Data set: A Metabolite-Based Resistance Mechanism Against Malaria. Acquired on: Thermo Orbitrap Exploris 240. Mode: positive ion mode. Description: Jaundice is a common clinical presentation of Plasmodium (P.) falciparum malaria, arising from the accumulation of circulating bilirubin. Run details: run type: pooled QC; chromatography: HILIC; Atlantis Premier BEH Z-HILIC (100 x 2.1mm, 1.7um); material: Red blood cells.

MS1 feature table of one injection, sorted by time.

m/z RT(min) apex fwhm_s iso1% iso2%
887.054 15.74 9.3e4 7 - -
857.669 15.76 3.1e5 11 - -
846.885 15.76 2.9e5 13 - -
892.233 15.76 2.7e5 3 - -
170.117 15.76 2.6e5 85 - -
839.387 15.76 2.4e5 16 - -
839.164 15.76 2.2e5 34 - -
896.290 15.76 2.1e5 17 - -
798.526 15.76 2.0e5 28 - -
798.683 15.76 1.7e5 9 - -
837.441 15.76 1.6e5 14 - -
885.743 15.76 1.4e5 5 - -
888.409 15.76 1.3e5 6 - -
844.719 15.77 3.3e5 26 - -
837.997 15.77 3.0e5 16 - -
794.049 15.77 2.7e5 5 - -
889.529 15.77 2.7e5 9 - -
850.447 15.77 2.5e5 48 - -
839.277 15.77 2.2e5 6 - -
756.601 15.77 2.0e5 8 - -
889.881 15.79 3.7e5 16 - -
889.999 15.79 3.1e5 12 - -
887.291 15.79 2.9e5 17 - -
76.039 15.79 2.6e5 400 - -
889.585 15.79 2.6e5 23 - -
890.293 15.79 2.4e5 22 - -
779.335 15.79 2.3e5 27 - -
888.880 15.79 2.2e5 4 - -
93.482 15.79 2.0e5 69 - -
893.588 15.79 2.0e5 16 - -
188.128 15.79 1.9e5 80 - -
889.056 15.79 1.8e5 18 - -
802.260 15.79 1.7e5 29 - -
850.560 15.79 1.6e5 12 - -
98.981 15.79 1.6e5 22 - -
838.496 15.79 1.1e5 10 - -
891.295 15.81 5.7e5 12 53 87
721.335 15.81 5.5e5 11 - -
797.580 15.81 5.2e5 7 63 -
857.368 15.81 5.2e5 9 - -
889.821 15.81 4.8e5 18 - -
843.889 15.81 4.7e5 11 - -
757.651 15.81 4.0e5 11 - -
838.887 15.81 3.8e5 5 - -
503.318 15.81 3.8e5 6 - -
887.938 15.81 3.7e5 9 72 -
797.685 15.81 3.4e5 6 - -
838.164 15.81 3.0e5 9 - -
857.769 15.81 3.0e5 14 - -
887.232 15.81 2.8e5 7 - -
842.944 15.81 2.6e5 6 114 -
850.335 15.81 2.6e5 9 - -
839.443 15.81 2.6e5 26 - -
843.110 15.81 2.4e5 21 - -
798.211 15.81 2.2e5 11 - -
882.577 15.81 2.2e5 14 - -
832.487 15.81 1.9e5 10 - -
838.387 15.81 1.7e5 7 - -
846.164 15.81 1.7e5 7 - -
308.091 15.81 1.7e5 6 - -
839.997 15.81 1.5e5 6 - -
759.852 15.81 1.5e5 11 - -
98.988 15.81 1.5e5 14 - -
801.632 15.81 1.4e5 11 - -
651.104 15.81 1.4e5 15 - -
759.652 15.82 5.0e5 7 52 -
893.353 15.82 4.8e5 12 - -
891.354 15.82 4.1e5 9 - -
798.474 15.82 3.9e5 7 - -
857.168 15.82 3.9e5 6 - -
844.056 15.82 3.7e5 11 110 -
889.115 15.82 3.7e5 10 - -
837.942 15.82 3.2e5 8 - -
890.057 15.82 3.1e5 16 - -
805.581 15.82 3.0e5 7 - -
891.469 15.82 2.9e5 17 68 -
894.230 15.82 2.9e5 28 - -
799.839 15.82 2.6e5 28 - -
670.076 15.82 2.5e5 12 - -
93.476 15.82 2.3e5 64 - -
68.241 15.82 2.2e5 7 - -
893.704 15.82 2.2e5 15 - -
837.222 15.82 2.2e5 17 - -
802.103 15.82 2.1e5 17 - -
666.069 15.82 2.1e5 13 - -
714.725 15.82 2.0e5 10 - -
98.974 15.82 1.9e5 20 - -
844.831 15.82 1.9e5 20 87 -
892.586 15.82 1.7e5 18 - -
632.132 15.82 1.7e5 6 - -
885.522 15.82 1.4e5 17 - -
669.078 15.82 1.3e5 10 - -
882.686 15.82 9.7e4 7 - -
98.955 15.82 9.2e4 6 - -
799.105 15.84 5.3e5 12 - -
797.527 15.84 5.2e5 7 - -
723.384 15.84 4.7e5 10 - -
857.569 15.84 4.7e5 8 - -
798.104 15.84 4.3e5 6 - -
794.789 15.84 4.0e5 11 - -
